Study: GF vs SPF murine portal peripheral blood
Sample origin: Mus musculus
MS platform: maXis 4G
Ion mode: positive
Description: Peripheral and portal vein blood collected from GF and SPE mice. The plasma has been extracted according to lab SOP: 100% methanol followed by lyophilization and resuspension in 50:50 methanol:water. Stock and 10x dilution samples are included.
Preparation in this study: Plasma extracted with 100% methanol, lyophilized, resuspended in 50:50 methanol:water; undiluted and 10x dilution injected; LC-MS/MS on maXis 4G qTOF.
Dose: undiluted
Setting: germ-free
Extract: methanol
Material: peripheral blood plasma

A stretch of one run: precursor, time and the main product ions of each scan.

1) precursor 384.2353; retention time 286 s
MZ 80.0556 | y 17
MZ 89.0612 | y 56
MZ 102.0677 | y 8
MZ 124.0785 | y 6
MZ 131.0003 | y 8
MZ 133.0870 | y 100
MZ 146.0953 | y 14
MZ 155.1010 | y 18
MZ 156.1388 | y 7
MZ 177.1115 | y 37
MZ 178.1238 | y 8
MZ 183.1482 | y 41
MZ 199.1273 | y 10
MZ 205.1345 | y 93
MZ 206.9679 | y 6
MZ 207.0630 | y 5
MZ 212.0960 | y 6
MZ 279.0641 | y 6

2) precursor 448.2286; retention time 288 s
MZ 89.0594 | y 7
MZ 111.0470 | y 3
MZ 133.0844 | y 5
MZ 166.0904 | y 2
MZ 173.0821 | y 2
MZ 227.1068 | y 3
MZ 252.1259 | y 2
MZ 274.1414 | y 5
MZ 296.1535 | y 3
MZ 375.1975 | y 3
MZ 391.1877 | y 4
MZ 393.2097 | y 5
MZ 417.2424 | y 2
MZ 437.2443 | y 3
MZ 445.2209 | y 8
MZ 445.7215 | y 11
MZ 446.2273 | y 3
MZ 448.2296 | y 100

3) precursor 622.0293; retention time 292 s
MZ 227.9269 | y 2
MZ 233.0712 | y 2
MZ 245.9368 | y 3
MZ 267.9411 | y 3
MZ 289.9419 | y 3
MZ 393.9692 | y 4
MZ 413.9760 | y 3
MZ 455.9874 | y 2
MZ 475.9975 | y 3
MZ 540.0106 | y 6
MZ 558.0140 | y 6
MZ 589.3069 | y 3
MZ 589.8145 | y 3
MZ 597.2986 | y 11
MZ 597.7941 | y 3
MZ 598.2986 | y 3
MZ 619.8099 | y 3
MZ 622.0294 | y 100

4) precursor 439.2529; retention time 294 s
MZ 89.0607 | y 100
MZ 102.0715 | y 6
MZ 124.0807 | y 12
MZ 133.0870 | y 98
MZ 134.0894 | y 7
MZ 144.0793 | y 41
MZ 155.0997 | y 9
MZ 163.0290 | y 8
MZ 166.0907 | y 35
MZ 177.1128 | y 29
MZ 178.1157 | y 9
MZ 188.1011 | y 21
MZ 199.1259 | y 8
MZ 210.1196 | y 21
MZ 211.1134 | y 5
MZ 221.1338 | y 23
MZ 232.1321 | y 9
MZ 353.2154 | y 5

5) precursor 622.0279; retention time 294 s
MZ 89.0602 | y 7
MZ 133.0866 | y 12
MZ 177.1126 | y 3
MZ 217.1058 | y 3
MZ 227.9273 | y 3
MZ 261.1292 | y 4
MZ 331.9519 | y 3
MZ 349.1776 | y 4
MZ 393.2100 | y 3
MZ 415.9685 | y 3
MZ 419.2231 | y 3
MZ 477.9845 | y 3
MZ 540.0020 | y 8
MZ 589.3125 | y 5
MZ 589.8152 | y 5
MZ 597.2938 | y 20
MZ 597.7936 | y 8
MZ 622.0275 | y 100

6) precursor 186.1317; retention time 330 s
MZ 89.0413 | y 5
MZ 93.0374 | y 10
MZ 107.0553 | y 5
MZ 108.0525 | y 4
MZ 109.0647 | y 6
MZ 114.9576 | y 4
MZ 121.0728 | y 4
MZ 127.0933 | y 31
MZ 128.9518 | y 6
MZ 143.9952 | y 4
MZ 145.1030 | y 20
MZ 147.0882 | y 4
MZ 163.1160 | y 100
MZ 163.9415 | y 7
MZ 164.1149 | y 17
MZ 167.1078 | y 5
MZ 181.1277 | y 21
MZ 186.1352 | y 19

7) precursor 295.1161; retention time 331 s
MZ 111.0146 | y 12
MZ 112.8965 | y 12
MZ 142.0729 | y 13
MZ 157.0179 | y 16
MZ 195.0769 | y 13
MZ 199.0494 | y 12
MZ 209.1282 | y 16
MZ 221.0327 | y 15
MZ 226.0437 | y 14
MZ 227.1152 | y 15
MZ 233.1126 | y 18
MZ 236.1035 | y 14
MZ 237.0257 | y 14
MZ 237.1093 | y 15
MZ 250.1009 | y 15
MZ 273.0196 | y 14
MZ 293.1718 | y 17
MZ 295.1173 | y 100

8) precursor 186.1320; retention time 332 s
MZ 75.0273 | y 10
MZ 84.9600 | y 5
MZ 97.0482 | y 4
MZ 103.0074 | y 4
MZ 105.0139 | y 4
MZ 107.0504 | y 12
MZ 116.9999 | y 4
MZ 127.0949 | y 20
MZ 128.1018 | y 7
MZ 145.1047 | y 28
MZ 145.9343 | y 6
MZ 163.1155 | y 100
MZ 163.9405 | y 5
MZ 164.0619 | y 5
MZ 164.1199 | y 9
MZ 171.0698 | y 5
MZ 181.1256 | y 21
MZ 186.1343 | y 12

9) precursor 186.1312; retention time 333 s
MZ 75.0269 | y 24
MZ 77.0066 | y 15
MZ 89.0389 | y 6
MZ 93.0377 | y 6
MZ 95.0389 | y 6
MZ 98.9863 | y 5
MZ 109.0692 | y 5
MZ 121.0680 | y 10
MZ 127.0947 | y 83
MZ 128.0954 | y 12
MZ 145.1047 | y 71
MZ 163.1142 | y 100
MZ 164.0589 | y 6
MZ 164.1151 | y 15
MZ 181.1280 | y 43
MZ 182.1306 | y 13
MZ 183.1382 | y 8
MZ 186.1338 | y 28

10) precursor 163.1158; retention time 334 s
MZ 110.0391 | y 68
MZ 121.0197 | y 68
MZ 128.0484 | y 100
MZ 137.0542 | y 46
MZ 139.9761 | y 65
MZ 145.0434 | y 70
MZ 145.0645 | y 58
MZ 149.0612 | y 19
MZ 151.0610 | y 77

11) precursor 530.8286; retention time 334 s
MZ 86.0986 | y 70
MZ 159.1185 | y 25
MZ 160.9724 | y 26
MZ 254.2721 | y 23
MZ 295.1788 | y 22
MZ 320.0511 | y 28
MZ 401.9347 | y 26
MZ 409.2515 | y 29
MZ 428.0508 | y 22
MZ 450.7077 | y 22
MZ 512.5287 | y 25
MZ 514.2661 | y 25
MZ 517.7511 | y 49
MZ 519.2653 | y 23
MZ 519.7831 | y 20
MZ 521.8115 | y 30
MZ 522.3220 | y 32
MZ 530.8239 | y 100

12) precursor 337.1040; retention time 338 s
MZ 100.9806 | y 16
MZ 149.0117 | y 14
MZ 156.0617 | y 14
MZ 157.0143 | y 14
MZ 163.0811 | y 21
MZ 177.9998 | y 16
MZ 184.9867 | y 13
MZ 189.0148 | y 13
MZ 191.1551 | y 16
MZ 192.0825 | y 19
MZ 197.1908 | y 15
MZ 203.0491 | y 15
MZ 219.0757 | y 13
MZ 243.0525 | y 13
MZ 260.9797 | y 16
MZ 267.0682 | y 14
MZ 327.6720 | y 19
MZ 337.1074 | y 100

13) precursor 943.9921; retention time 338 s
MZ 89.0619 | y 56
MZ 115.0397 | y 20
MZ 131.0720 | y 33
MZ 177.1128 | y 32
MZ 233.0704 | y 29
MZ 238.0270 | y 20
MZ 434.8277 | y 22
MZ 481.2637 | y 24
MZ 685.1702 | y 20
MZ 706.3800 | y 22
MZ 732.9792 | y 22
MZ 831.4877 | y 21
MZ 889.5024 | y 23
MZ 914.0773 | y 22
MZ 914.6195 | y 20
MZ 920.8056 | y 20
MZ 931.6449 | y 22
MZ 943.9940 | y 100

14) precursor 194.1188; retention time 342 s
MZ 88.0421 | y 11
MZ 108.9672 | y 11
MZ 128.9860 | y 17
MZ 135.0425 | y 19
MZ 137.0957 | y 11
MZ 138.0660 | y 10
MZ 147.1180 | y 6
MZ 149.9326 | y 9
MZ 153.0441 | y 12
MZ 156.0039 | y 15
MZ 158.0673 | y 15
MZ 162.0543 | y 7
MZ 172.9406 | y 5
MZ 183.9233 | y 9
MZ 187.9720 | y 10
MZ 192.0143 | y 8
MZ 192.1151 | y 5
MZ 194.1160 | y 100

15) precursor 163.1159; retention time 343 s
MZ 77.0081 | y 51
MZ 84.9598 | y 22
MZ 86.0030 | y 40
MZ 95.0108 | y 35
MZ 99.0605 | y 41
MZ 111.0271 | y 45
MZ 116.9695 | y 48
MZ 119.0029 | y 48
MZ 119.9763 | y 53
MZ 122.0514 | y 49
MZ 131.0014 | y 28
MZ 136.9303 | y 42
MZ 137.0568 | y 100
MZ 140.0601 | y 45
MZ 149.0653 | y 100
MZ 153.0619 | y 49
MZ 160.0747 | y 34
MZ 163.1134 | y 67

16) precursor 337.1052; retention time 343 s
MZ 107.0855 | y 58
MZ 115.0430 | y 46
MZ 120.0804 | y 39
MZ 127.0219 | y 49
MZ 131.0050 | y 100
MZ 139.0434 | y 55
MZ 162.8753 | y 66
MZ 167.0598 | y 59
MZ 195.1375 | y 41
MZ 223.0661 | y 40
MZ 223.8573 | y 58
MZ 228.0796 | y 60
MZ 243.0365 | y 47
MZ 248.9010 | y 46
MZ 262.0010 | y 43
MZ 296.9718 | y 43
MZ 312.1543 | y 53
MZ 319.2243 | y 55

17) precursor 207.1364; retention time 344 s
MZ 84.9621 | y 5
MZ 120.9842 | y 3
MZ 125.9905 | y 6
MZ 144.0012 | y 6
MZ 144.9862 | y 3
MZ 146.9966 | y 4
MZ 147.1107 | y 3
MZ 162.0069 | y 12
MZ 164.9645 | y 4
MZ 166.9626 | y 5
MZ 166.9821 | y 4
MZ 179.9671 | y 4
MZ 183.0180 | y 5
MZ 184.0746 | y 2
MZ 186.0826 | y 5
MZ 197.9962 | y 2
MZ 200.9839 | y 9
MZ 207.1360 | y 100

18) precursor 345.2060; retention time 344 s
MZ 81.0715 | y 6
MZ 131.0899 | y 11
MZ 145.1025 | y 7
MZ 151.1104 | y 7
MZ 155.0857 | y 9
MZ 163.1118 | y 7
MZ 169.1029 | y 12
MZ 173.1051 | y 7
MZ 175.1165 | y 7
MZ 190.9148 | y 7
MZ 197.1336 | y 7
MZ 264.1278 | y 7
MZ 289.1374 | y 7
MZ 301.1865 | y 13
MZ 303.0837 | y 7
MZ 311.9257 | y 9
MZ 327.1906 | y 13
MZ 345.2083 | y 100

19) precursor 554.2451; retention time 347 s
MZ 102.0694 | y 10
MZ 131.0706 | y 8
MZ 162.0630 | y 9
MZ 220.0172 | y 10
MZ 256.0272 | y 9
MZ 311.0666 | y 9
MZ 323.8823 | y 8
MZ 384.8793 | y 9
MZ 396.7371 | y 8
MZ 422.9653 | y 8
MZ 452.0718 | y 8
MZ 500.2080 | y 11
MZ 500.5875 | y 9
MZ 518.2233 | y 11
MZ 536.2299 | y 11
MZ 537.2405 | y 15
MZ 544.6059 | y 9
MZ 554.2437 | y 100

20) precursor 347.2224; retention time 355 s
MZ 95.0847 | y 8
MZ 121.1065 | y 17
MZ 173.0968 | y 8
MZ 175.1110 | y 8
MZ 195.1181 | y 12
MZ 195.1723 | y 9
MZ 197.1413 | y 13
MZ 215.0523 | y 8
MZ 229.0866 | y 9
MZ 234.9885 | y 11
MZ 237.0819 | y 9
MZ 241.0771 | y 11
MZ 246.9240 | y 9
MZ 272.1432 | y 9
MZ 300.0435 | y 9
MZ 303.1904 | y 8
MZ 322.0430 | y 9
MZ 347.2194 | y 100

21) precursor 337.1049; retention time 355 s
MZ 106.0317 | y 9
MZ 128.0753 | y 15
MZ 128.9196 | y 9
MZ 169.0180 | y 8
MZ 208.9434 | y 9
MZ 213.0742 | y 11
MZ 250.9899 | y 9
MZ 257.0682 | y 10
MZ 261.8585 | y 11
MZ 264.0059 | y 13
MZ 275.0916 | y 10
MZ 277.1705 | y 9
MZ 278.9764 | y 12
MZ 288.9186 | y 10
MZ 295.0021 | y 9
MZ 305.0107 | y 9
MZ 308.0501 | y 10
MZ 337.1059 | y 100

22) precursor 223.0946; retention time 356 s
MZ 79.0565 | y 1
MZ 90.9492 | y 1
MZ 91.0528 | y 2
MZ 97.9735 | y 1
MZ 113.9634 | y 2
MZ 121.1023 | y 2
MZ 134.9312 | y 1
MZ 147.9939 | y 2
MZ 157.0247 | y 2
MZ 159.9485 | y 1
MZ 164.9871 | y 9
MZ 182.9569 | y 2
MZ 182.9958 | y 13
MZ 185.0693 | y 1
MZ 199.9922 | y 1
MZ 201.0096 | y 8
MZ 219.0169 | y 17
MZ 223.0960 | y 100

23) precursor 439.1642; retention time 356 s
MZ 127.0369 | y 5
MZ 139.0069 | y 5
MZ 164.9869 | y 42
MZ 165.9867 | y 6
MZ 182.9957 | y 48
MZ 201.0055 | y 39
MZ 219.0180 | y 14
MZ 237.1491 | y 8
MZ 239.0606 | y 29
MZ 240.0646 | y 8
MZ 257.0689 | y 43
MZ 258.0782 | y 5
MZ 275.0807 | y 100
MZ 276.0836 | y 11
MZ 293.0946 | y 7
MZ 365.0906 | y 5
MZ 383.1126 | y 7
MZ 439.1650 | y 100

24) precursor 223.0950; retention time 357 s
MZ 82.0687 | y 1
MZ 121.0971 | y 2
MZ 136.0464 | y 1
MZ 141.9599 | y 3
MZ 147.0012 | y 1
MZ 149.0287 | y 2
MZ 158.9711 | y 2
MZ 159.0257 | y 2
MZ 159.9689 | y 3
MZ 164.9875 | y 5
MZ 168.9750 | y 1
MZ 182.9969 | y 8
MZ 198.0239 | y 2
MZ 201.0061 | y 16
MZ 209.0138 | y 2
MZ 219.0178 | y 22
MZ 220.1071 | y 2
MZ 223.0950 | y 100

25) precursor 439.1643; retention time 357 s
MZ 164.9853 | y 27
MZ 176.9883 | y 7
MZ 182.9996 | y 24
MZ 201.0045 | y 25
MZ 202.0122 | y 10
MZ 219.0190 | y 13
MZ 239.0566 | y 9
MZ 239.1617 | y 8
MZ 252.1269 | y 9
MZ 257.0742 | y 58
MZ 275.0823 | y 67
MZ 276.0874 | y 24
MZ 293.0936 | y 7
MZ 303.1689 | y 8
MZ 389.0244 | y 7
MZ 397.0122 | y 7
MZ 434.3015 | y 7
MZ 439.1611 | y 100

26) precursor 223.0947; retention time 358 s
MZ 100.9728 | y 3
MZ 121.1051 | y 4
MZ 123.0816 | y 3
MZ 125.1427 | y 3
MZ 131.0013 | y 3
MZ 136.9304 | y 3
MZ 141.9215 | y 4
MZ 141.9612 | y 6
MZ 149.1304 | y 3
MZ 159.9657 | y 4
MZ 164.9844 | y 5
MZ 165.0900 | y 4
MZ 182.9584 | y 3
MZ 200.0027 | y 5
MZ 201.0091 | y 16
MZ 208.0310 | y 4
MZ 219.0172 | y 19
MZ 223.0948 | y 100

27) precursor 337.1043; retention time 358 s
MZ 85.0311 | y 13
MZ 105.0326 | y 15
MZ 109.0645 | y 13
MZ 129.9612 | y 14
MZ 151.0026 | y 11
MZ 151.1821 | y 12
MZ 175.0320 | y 11
MZ 192.9725 | y 15
MZ 211.1394 | y 15
MZ 219.0236 | y 12
MZ 244.0622 | y 12
MZ 251.0283 | y 13
MZ 257.0735 | y 12
MZ 262.9123 | y 14
MZ 270.1122 | y 13
MZ 275.0027 | y 13
MZ 335.2225 | y 20
MZ 337.1050 | y 100

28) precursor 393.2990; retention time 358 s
MZ 123.0833 | y 14
MZ 139.0100 | y 13
MZ 153.0046 | y 15
MZ 172.9628 | y 13
MZ 188.9413 | y 14
MZ 192.8851 | y 19
MZ 201.0145 | y 21
MZ 223.0909 | y 16
MZ 240.0701 | y 16
MZ 245.1180 | y 18
MZ 249.0009 | y 14
MZ 313.0741 | y 16
MZ 328.0013 | y 18
MZ 361.9219 | y 13
MZ 379.1511 | y 13
MZ 383.0012 | y 13
MZ 391.1150 | y 14
MZ 393.2950 | y 100

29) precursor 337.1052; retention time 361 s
MZ 124.0157 | y 8
MZ 128.9946 | y 7
MZ 173.0146 | y 10
MZ 183.0647 | y 7
MZ 185.1876 | y 8
MZ 190.0374 | y 9
MZ 211.0003 | y 8
MZ 249.0247 | y 8
MZ 252.8734 | y 7
MZ 254.0920 | y 8
MZ 262.9139 | y 7
MZ 269.9698 | y 9
MZ 276.1695 | y 9
MZ 284.9113 | y 7
MZ 308.8925 | y 7
MZ 315.1639 | y 10
MZ 320.1605 | y 8
MZ 337.1074 | y 100

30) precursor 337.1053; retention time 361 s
MZ 84.9600 | y 12
MZ 116.9860 | y 11
MZ 133.9699 | y 11
MZ 176.8879 | y 10
MZ 176.9307 | y 12
MZ 176.9998 | y 10
MZ 209.0814 | y 10
MZ 244.0932 | y 10
MZ 249.1152 | y 11
MZ 260.9330 | y 10
MZ 270.9935 | y 11
MZ 277.1411 | y 15
MZ 295.0229 | y 13
MZ 301.9987 | y 10
MZ 308.0112 | y 11
MZ 314.9933 | y 16
MZ 316.0618 | y 12
MZ 337.1056 | y 100

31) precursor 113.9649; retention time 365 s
MZ 81.9956 | y 31
MZ 82.9949 | y 14
MZ 83.0603 | y 10
MZ 87.0035 | y 4
MZ 90.9489 | y 20
MZ 91.9983 | y 18
MZ 92.0173 | y 15
MZ 96.0258 | y 12
MZ 97.0521 | y 14
MZ 100.0069 | y 39
MZ 113.9661 | y 100

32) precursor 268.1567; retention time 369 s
MZ 76.0422 | y 28
MZ 81.9842 | y 13
MZ 83.0901 | y 13
MZ 84.9604 | y 19
MZ 85.0651 | y 13
MZ 136.9357 | y 14
MZ 151.1121 | y 100
MZ 179.1153 | y 14
MZ 200.8686 | y 13
MZ 209.1163 | y 32
MZ 209.1493 | y 14
MZ 210.1256 | y 13
MZ 224.9330 | y 15
MZ 226.9207 | y 20
MZ 245.0396 | y 15
MZ 247.0484 | y 19
MZ 251.1385 | y 21
MZ 253.8797 | y 15

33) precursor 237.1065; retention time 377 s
MZ 81.0341 | y 58
MZ 105.0313 | y 62
MZ 110.0906 | y 58
MZ 117.0697 | y 58
MZ 119.0512 | y 69
MZ 121.9553 | y 62
MZ 123.0803 | y 62
MZ 134.9647 | y 85
MZ 136.1147 | y 64
MZ 136.9635 | y 58
MZ 137.0583 | y 100
MZ 178.1188 | y 67
MZ 181.0878 | y 82
MZ 185.1354 | y 71
MZ 190.9162 | y 73
MZ 193.1710 | y 96
MZ 195.0013 | y 73
MZ 196.0808 | y 60

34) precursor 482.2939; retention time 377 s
MZ 121.0974 | y 9
MZ 126.0221 | y 24
MZ 175.0261 | y 8
MZ 189.1310 | y 9
MZ 201.0181 | y 8
MZ 201.1612 | y 12
MZ 202.1725 | y 9
MZ 243.2150 | y 8
MZ 285.0779 | y 10
MZ 316.1548 | y 10
MZ 339.2613 | y 13
MZ 394.6616 | y 11
MZ 404.1255 | y 11
MZ 409.2320 | y 8
MZ 464.2824 | y 100
MZ 465.2926 | y 27
MZ 466.3062 | y 10
MZ 482.2924 | y 10

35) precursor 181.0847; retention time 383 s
MZ 89.9415 | y 10
MZ 95.9750 | y 15
MZ 97.9714 | y 47
MZ 107.0250 | y 23
MZ 123.0455 | y 22
MZ 123.0715 | y 15
MZ 128.0219 | y 22
MZ 131.9498 | y 10
MZ 134.9287 | y 26
MZ 137.0537 | y 15
MZ 140.9803 | y 14
MZ 141.9221 | y 20
MZ 141.9624 | y 29
MZ 145.0717 | y 35
MZ 146.9971 | y 14
MZ 159.9715 | y 31
MZ 179.0420 | y 17
MZ 181.0826 | y 100

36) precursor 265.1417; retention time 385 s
MZ 100.9920 | y 10
MZ 131.0016 | y 8
MZ 136.9335 | y 10
MZ 139.0006 | y 8
MZ 144.9870 | y 8
MZ 181.0967 | y 8
MZ 199.0827 | y 8
MZ 207.0565 | y 11
MZ 209.0843 | y 8
MZ 211.0054 | y 8
MZ 219.0875 | y 15
MZ 219.8485 | y 9
MZ 237.1037 | y 13
MZ 239.0509 | y 11
MZ 251.0413 | y 8
MZ 255.0646 | y 11
MZ 259.0164 | y 8
MZ 265.1410 | y 100

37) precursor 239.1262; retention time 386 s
MZ 89.0595 | y 11
MZ 97.0655 | y 13
MZ 119.0852 | y 14
MZ 121.1054 | y 10
MZ 123.0829 | y 26
MZ 130.0636 | y 10
MZ 141.0962 | y 10
MZ 158.9931 | y 14
MZ 163.0767 | y 11
MZ 175.0289 | y 11
MZ 181.0138 | y 10
MZ 182.0157 | y 12
MZ 199.0307 | y 14
MZ 204.0006 | y 13
MZ 217.0404 | y 28
MZ 221.1552 | y 33
MZ 235.0498 | y 25
MZ 239.1243 | y 100

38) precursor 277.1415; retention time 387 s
MZ 98.9737 | y 39
MZ 116.0803 | y 42
MZ 137.0568 | y 41
MZ 140.0104 | y 43
MZ 143.0697 | y 39
MZ 172.9500 | y 35
MZ 189.0425 | y 42
MZ 191.0285 | y 53
MZ 205.9548 | y 41
MZ 218.0285 | y 35
MZ 224.9985 | y 39
MZ 232.0603 | y 50
MZ 234.0280 | y 72
MZ 235.0927 | y 49
MZ 243.0163 | y 41
MZ 248.1273 | y 49
MZ 270.9269 | y 45
MZ 277.1391 | y 100

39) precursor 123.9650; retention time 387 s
MZ 81.0691 | y 42
MZ 90.9453 | y 49
MZ 110.9743 | y 54
MZ 113.9620 | y 94
MZ 117.9599 | y 59
MZ 123.9654 | y 100

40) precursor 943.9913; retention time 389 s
MZ 241.9137 | y 12
MZ 250.9243 | y 13
MZ 331.0798 | y 13
MZ 386.9667 | y 12
MZ 402.9432 | y 12
MZ 417.4624 | y 12
MZ 425.8588 | y 11
MZ 428.1603 | y 12
MZ 506.8100 | y 11
MZ 524.0383 | y 12
MZ 579.9491 | y 17
MZ 613.2875 | y 12
MZ 615.9699 | y 12
MZ 626.5015 | y 14
MZ 644.9378 | y 12
MZ 729.2966 | y 11
MZ 890.8884 | y 13
MZ 943.9913 | y 100

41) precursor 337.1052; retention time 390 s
MZ 114.9236 | y 11
MZ 117.0559 | y 13
MZ 181.0854 | y 11
MZ 184.9915 | y 11
MZ 210.0051 | y 11
MZ 224.0295 | y 12
MZ 235.0655 | y 12
MZ 256.8965 | y 11
MZ 261.0630 | y 11
MZ 276.0631 | y 10
MZ 280.1609 | y 10
MZ 293.0027 | y 11
MZ 300.0528 | y 11
MZ 315.0771 | y 11
MZ 331.2205 | y 11
MZ 333.1196 | y 11
MZ 335.1367 | y 12
MZ 337.1085 | y 100

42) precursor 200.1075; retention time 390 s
MZ 83.0870 | y 14
MZ 115.9592 | y 18
MZ 117.0582 | y 13
MZ 124.0867 | y 16
MZ 128.0444 | y 14
MZ 132.9717 | y 15
MZ 135.9636 | y 16
MZ 158.0594 | y 13
MZ 158.1519 | y 17
MZ 158.9640 | y 25
MZ 159.9504 | y 16
MZ 166.0990 | y 13
MZ 176.9701 | y 18
MZ 183.0976 | y 15
MZ 185.0826 | y 13
MZ 186.9348 | y 13
MZ 196.9989 | y 18
MZ 200.1063 | y 100

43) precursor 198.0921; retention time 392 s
MZ 95.0488 | y 4
MZ 104.0516 | y 7
MZ 110.1011 | y 5
MZ 117.9859 | y 4
MZ 121.0982 | y 4
MZ 124.9933 | y 4
MZ 137.1051 | y 10
MZ 145.0097 | y 5
MZ 149.0020 | y 5
MZ 154.0782 | y 5
MZ 156.0842 | y 5
MZ 163.1491 | y 7
MZ 170.0973 | y 9
MZ 174.9980 | y 6
MZ 180.0769 | y 5
MZ 181.0835 | y 5
MZ 195.0246 | y 7
MZ 198.0929 | y 100

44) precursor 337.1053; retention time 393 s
MZ 105.0323 | y 14
MZ 111.0827 | y 13
MZ 113.0067 | y 12
MZ 121.0643 | y 9
MZ 155.0337 | y 10
MZ 157.0160 | y 9
MZ 179.0654 | y 13
MZ 182.0827 | y 9
MZ 211.0284 | y 10
MZ 225.1020 | y 9
MZ 244.0580 | y 10
MZ 277.1391 | y 11
MZ 292.9309 | y 10
MZ 313.2119 | y 11
MZ 324.1331 | y 13
MZ 335.1494 | y 10
MZ 335.2143 | y 22
MZ 337.1069 | y 100

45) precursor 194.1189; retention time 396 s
MZ 89.0559 | y 22
MZ 100.9736 | y 12
MZ 107.9601 | y 24
MZ 117.9367 | y 13
MZ 130.9430 | y 14
MZ 131.0024 | y 15
MZ 134.9681 | y 13
MZ 135.0466 | y 37
MZ 136.0084 | y 12
MZ 136.9302 | y 14
MZ 138.0677 | y 14
MZ 150.8736 | y 12
MZ 152.9522 | y 14
MZ 153.9478 | y 14
MZ 164.0222 | y 16
MZ 170.9669 | y 15
MZ 171.9611 | y 22
MZ 194.1158 | y 100

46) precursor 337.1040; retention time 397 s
MZ 117.9972 | y 8
MZ 121.1003 | y 9
MZ 124.0402 | y 11
MZ 136.1128 | y 10
MZ 137.0572 | y 9
MZ 165.0096 | y 9
MZ 182.0719 | y 10
MZ 187.0743 | y 10
MZ 191.0272 | y 8
MZ 201.1263 | y 8
MZ 210.1899 | y 9
MZ 236.9447 | y 9
MZ 263.0209 | y 11
MZ 282.9465 | y 9
MZ 295.2019 | y 10
MZ 295.2736 | y 9
MZ 301.1281 | y 10
MZ 337.1021 | y 100

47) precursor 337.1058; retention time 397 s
MZ 110.0711 | y 15
MZ 132.1008 | y 14
MZ 165.9710 | y 19
MZ 169.8742 | y 15
MZ 173.0167 | y 15
MZ 177.0483 | y 20
MZ 234.8990 | y 15
MZ 238.1512 | y 25
MZ 247.0656 | y 15
MZ 279.1301 | y 16
MZ 291.0133 | y 18
MZ 292.1086 | y 16
MZ 293.2231 | y 16
MZ 295.1988 | y 17
MZ 304.6675 | y 16
MZ 320.9358 | y 17
MZ 335.1153 | y 16
MZ 337.1077 | y 100

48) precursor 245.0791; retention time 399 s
MZ 79.0553 | y 6
MZ 101.0596 | y 6
MZ 102.0673 | y 7
MZ 113.0596 | y 6
MZ 139.0030 | y 5
MZ 158.9973 | y 8
MZ 181.1576 | y 5
MZ 190.9763 | y 9
MZ 191.0286 | y 6
MZ 197.1069 | y 6
MZ 203.0101 | y 6
MZ 203.0373 | y 6
MZ 209.1421 | y 6
MZ 212.0482 | y 6
MZ 217.1170 | y 5
MZ 228.9651 | y 6
MZ 230.0953 | y 6
MZ 245.0787 | y 100

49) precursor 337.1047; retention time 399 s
MZ 127.0401 | y 10
MZ 137.0260 | y 9
MZ 149.0616 | y 11
MZ 172.1150 | y 9
MZ 172.9433 | y 16
MZ 174.1082 | y 9
MZ 189.0246 | y 11
MZ 236.0536 | y 12
MZ 249.2219 | y 9
MZ 264.9992 | y 9
MZ 285.9918 | y 14
MZ 291.1357 | y 13
MZ 301.1419 | y 9
MZ 303.6703 | y 10
MZ 319.1889 | y 14
MZ 331.2133 | y 13
MZ 332.2152 | y 12
MZ 337.1054 | y 100

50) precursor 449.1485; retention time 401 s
MZ 83.0505 | y 3
MZ 99.0822 | y 3
MZ 163.0121 | y 5
MZ 179.9116 | y 3
MZ 187.0159 | y 6
MZ 199.0119 | y 3
MZ 207.0916 | y 4
MZ 227.0498 | y 9
MZ 258.1036 | y 3
MZ 337.0222 | y 46
MZ 338.0248 | y 9
MZ 387.1616 | y 3
MZ 393.0865 | y 100
MZ 394.0883 | y 14
MZ 395.0977 | y 5
MZ 407.0122 | y 3
MZ 429.8131 | y 3
MZ 449.1474 | y 21

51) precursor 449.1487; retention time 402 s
MZ 125.0368 | y 11
MZ 161.0647 | y 13
MZ 163.0164 | y 11
MZ 175.0179 | y 18
MZ 187.9849 | y 10
MZ 206.1010 | y 17
MZ 237.1613 | y 16
MZ 280.0111 | y 11
MZ 286.8476 | y 12
MZ 296.8990 | y 10
MZ 300.1367 | y 10
MZ 337.0236 | y 86
MZ 338.0260 | y 13
MZ 377.2854 | y 10
MZ 393.0903 | y 100
MZ 394.0809 | y 16
MZ 411.1109 | y 12
MZ 449.1470 | y 36

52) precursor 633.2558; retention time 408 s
MZ 104.1073 | y 11
MZ 151.1151 | y 8
MZ 212.0924 | y 12
MZ 244.1181 | y 9
MZ 255.1108 | y 10
MZ 281.1305 | y 10
MZ 284.1161 | y 12
MZ 299.1378 | y 59
MZ 300.1410 | y 11
MZ 315.9439 | y 11
MZ 316.9213 | y 12
MZ 326.1197 | y 9
MZ 345.0316 | y 9
MZ 394.8981 | y 11
MZ 398.4092 | y 11
MZ 474.9635 | y 11
MZ 630.3821 | y 9
MZ 633.2520 | y 100

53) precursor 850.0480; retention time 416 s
MZ 157.1006 | y 6
MZ 201.1239 | y 6
MZ 212.9158 | y 7
MZ 230.9286 | y 7
MZ 245.9338 | y 15
MZ 249.9040 | y 6
MZ 299.9283 | y 11
MZ 359.9282 | y 6
MZ 429.9555 | y 7
MZ 442.9968 | y 7
MZ 461.3831 | y 6
MZ 486.2123 | y 6
MZ 563.9620 | y 6
MZ 675.9953 | y 8
MZ 799.3619 | y 7
MZ 808.0013 | y 100
MZ 809.0030 | y 28
MZ 850.0367 | y 14

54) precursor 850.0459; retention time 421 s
MZ 136.0784 | y 7
MZ 212.9186 | y 9
MZ 225.9309 | y 6
MZ 236.9583 | y 10
MZ 250.9158 | y 6
MZ 319.9337 | y 16
MZ 328.9024 | y 6
MZ 482.9942 | y 8
MZ 496.9199 | y 8
MZ 523.9501 | y 7
MZ 543.9658 | y 9
MZ 614.0022 | y 8
MZ 675.9838 | y 8
MZ 677.9312 | y 7
MZ 691.2210 | y 7
MZ 808.0023 | y 100
MZ 809.0025 | y 15
MZ 850.0431 | y 11

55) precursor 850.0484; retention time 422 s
MZ 87.0459 | y 4
MZ 136.0713 | y 7
MZ 167.9393 | y 8
MZ 227.9274 | y 6
MZ 245.9334 | y 9
MZ 289.0057 | y 4
MZ 297.9281 | y 9
MZ 319.9379 | y 6
MZ 445.2090 | y 5
MZ 448.0947 | y 5
MZ 497.2947 | y 6
MZ 500.9925 | y 5
MZ 675.9863 | y 4
MZ 805.0076 | y 5
MZ 807.9982 | y 100
MZ 809.0125 | y 22
MZ 810.0107 | y 7
MZ 850.0381 | y 22

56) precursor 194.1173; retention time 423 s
MZ 83.0219 | y 10
MZ 84.9620 | y 15
MZ 107.9619 | y 17
MZ 126.0441 | y 15
MZ 133.9287 | y 12
MZ 135.0461 | y 44
MZ 136.0505 | y 11
MZ 138.0674 | y 13
MZ 151.9448 | y 16
MZ 152.9577 | y 11
MZ 159.9746 | y 9
MZ 168.9754 | y 13
MZ 170.9867 | y 12
MZ 171.0037 | y 12
MZ 173.0571 | y 11
MZ 175.1159 | y 13
MZ 177.1108 | y 14
MZ 194.1151 | y 100

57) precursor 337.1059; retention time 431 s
MZ 81.0730 | y 18
MZ 129.0727 | y 14
MZ 137.0585 | y 15
MZ 148.8592 | y 15
MZ 159.9689 | y 18
MZ 176.0495 | y 18
MZ 229.1936 | y 16
MZ 235.1620 | y 14
MZ 246.9589 | y 17
MZ 248.9166 | y 20
MZ 258.8604 | y 35
MZ 276.2425 | y 19
MZ 276.8763 | y 22
MZ 315.1283 | y 16
MZ 319.2347 | y 16
MZ 335.1840 | y 16
MZ 335.2202 | y 15
MZ 337.1010 | y 100

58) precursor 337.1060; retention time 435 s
MZ 133.1056 | y 12
MZ 168.9805 | y 15
MZ 177.0086 | y 11
MZ 191.0376 | y 16
MZ 195.0715 | y 16
MZ 197.0479 | y 12
MZ 201.1256 | y 16
MZ 205.8669 | y 11
MZ 248.0941 | y 11
MZ 269.1102 | y 11
MZ 282.8964 | y 14
MZ 286.0216 | y 16
MZ 294.0767 | y 12
MZ 325.0334 | y 15
MZ 331.2103 | y 14
MZ 335.2209 | y 20
MZ 335.2967 | y 12
MZ 337.1029 | y 100

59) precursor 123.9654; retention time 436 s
MZ 84.9600 | y 46
MZ 89.0255 | y 24
MZ 90.9503 | y 75
MZ 92.9557 | y 37
MZ 95.0866 | y 38
MZ 97.9330 | y 78
MZ 109.9501 | y 69
MZ 113.8873 | y 32
MZ 113.9616 | y 56
MZ 113.9969 | y 49
MZ 115.9431 | y 54
MZ 123.9646 | y 100

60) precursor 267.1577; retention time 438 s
MZ 123.0812 | y 6
MZ 125.0950 | y 9
MZ 127.1115 | y 6
MZ 133.1042 | y 8
MZ 135.1171 | y 6
MZ 159.1157 | y 6
MZ 202.9684 | y 11
MZ 203.0185 | y 9
MZ 207.0450 | y 8
MZ 220.9120 | y 8
MZ 227.0906 | y 6
MZ 229.0079 | y 9
MZ 239.0399 | y 8
MZ 244.8681 | y 6
MZ 245.0696 | y 7
MZ 245.0867 | y 7
MZ 262.9819 | y 7
MZ 267.1557 | y 100
